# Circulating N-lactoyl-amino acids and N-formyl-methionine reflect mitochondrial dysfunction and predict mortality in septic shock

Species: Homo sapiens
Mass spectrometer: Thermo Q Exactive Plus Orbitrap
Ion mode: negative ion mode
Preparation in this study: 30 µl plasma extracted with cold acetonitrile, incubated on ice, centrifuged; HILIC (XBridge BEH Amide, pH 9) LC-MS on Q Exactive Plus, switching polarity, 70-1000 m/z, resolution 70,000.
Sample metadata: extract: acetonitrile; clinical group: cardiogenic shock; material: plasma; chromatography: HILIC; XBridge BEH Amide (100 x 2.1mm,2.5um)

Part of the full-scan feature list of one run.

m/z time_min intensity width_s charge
643.289 3.51 4.3e4 6 -
198.954 3.53 8.0e5 28 -
599.321 3.53 3.0e5 6 1
411.108 3.53 1.1e5 9 -
151.040 3.53 1.1e5 33 -
413.105 3.53 3.2e4 6 -
215.015 3.55 4.0e5 9 1
597.305 3.55 1.9e5 6 1
296.100 3.55 3.2e4 15 -
595.289 3.57 5.3e5 6 1
197.958 3.57 1.6e5 28 -
515.286 3.57 9.7e4 6 -
332.077 3.57 8.4e4 10 -
363.166 3.57 3.8e4 10 -
77.016 3.59 2.4e5 10 -
587.288 3.59 5.8e4 5 -
571.289 3.59 5.6e4 5 -
303.082 3.59 5.2e4 9 -
836.009 3.59 3.8e4 15 -
156.103 3.59 3.5e4 8 -
243.135 3.61 5.0e5 6 1
526.248 3.61 4.3e5 6 1
180.053 3.61 1.8e5 10 -
195.976 3.61 1.5e5 26 -
197.973 3.61 9.4e4 26 -
199.954 3.61 8.9e4 23 -
304.660 3.61 6.7e4 6 -
474.177 3.61 4.0e4 8 -
195.114 3.61 3.7e4 6 -
287.090 3.61 3.6e4 8 -
268.065 3.61 3.3e4 8 -
197.808 3.63 4.6e5 4 -
195.811 3.63 3.7e5 4 -
140.976 3.63 3.4e5 26 -
167.035 3.63 1.9e5 15 -
252.088 3.63 1.5e5 7 -
350.088 3.63 1.4e5 7 -
123.949 3.63 9.1e4 28 -
543.297 3.63 8.3e4 6 -
293.066 3.63 8.2e4 10 -
108.920 3.63 5.8e4 23 -
282.991 3.63 5.5e4 5 -
280.993 3.63 5.3e4 7 -
467.265 3.63 5.3e4 5 -
200.951 3.63 4.7e4 26 -
317.668 3.63 3.9e4 6 -
196.843 3.63 3.6e4 15 -
651.375 3.63 3.1e4 8 -
142.973 3.66 3.5e5 27 -
164.836 3.66 3.5e5 6 -
199.805 3.66 2.3e5 6 -
264.626 3.66 2.0e5 7 2
365.181 3.66 1.2e5 6 -
550.246 3.66 5.9e4 10 -
134.865 3.66 5.3e4 34 -
335.102 3.66 4.1e4 7 -
146.028 3.66 3.5e4 9 -
694.666 3.66 3.5e4 17 -
318.968 3.66 3.5e4 5 -
138.988 3.66 3.2e4 21 -
838.672 3.66 3.2e4 19 -
218.941 3.66 3.1e4 12 -
70.946 3.68 5.3e5 26 -
72.943 3.68 5.0e5 27 -
299.081 3.68 4.2e5 6 -
87.973 3.68 3.2e5 25 -
139.985 3.68 3.1e5 11 -
611.380 3.68 2.9e5 16 1
126.031 3.68 2.6e5 18 -
89.970 3.68 2.2e5 25 -
264.102 3.68 1.7e5 5 -
127.051 3.68 1.6e5 6 -
168.030 3.68 1.5e5 7 -
301.078 3.68 1.4e5 7 -
215.040 3.68 1.2e5 6 -
288.779 3.68 1.0e5 14 -
125.946 3.68 8.9e4 26 -
357.663 3.68 7.8e4 5 -
106.923 3.68 6.7e4 22 -
317.151 3.68 6.0e4 8 -
120.049 3.68 5.5e4 10 -
123.020 3.68 5.5e4 13 -
142.026 3.68 4.9e4 6 -
170.046 3.68 3.9e4 7 -
200.041 3.68 3.4e4 10 -
166.018 3.70 7.1e5 6 -
116.035 3.70 5.8e5 13 -
131.035 3.70 5.7e5 12 -
112.999 3.70 5.5e5 13 1
128.035 3.70 5.2e5 11 -
112.986 3.70 5.0e5 13 -
145.051 3.70 3.4e5 12 -
105.019 3.70 3.3e5 11 -
337.168 3.70 2.9e5 7 2
286.115 3.70 2.8e5 8 2
173.082 3.70 2.6e5 11 -
119.045 3.70 2.6e5 12 -
159.066 3.70 2.6e5 12 -
302.115 3.70 2.3e5 6 -
261.008 3.70 2.0e5 8 -
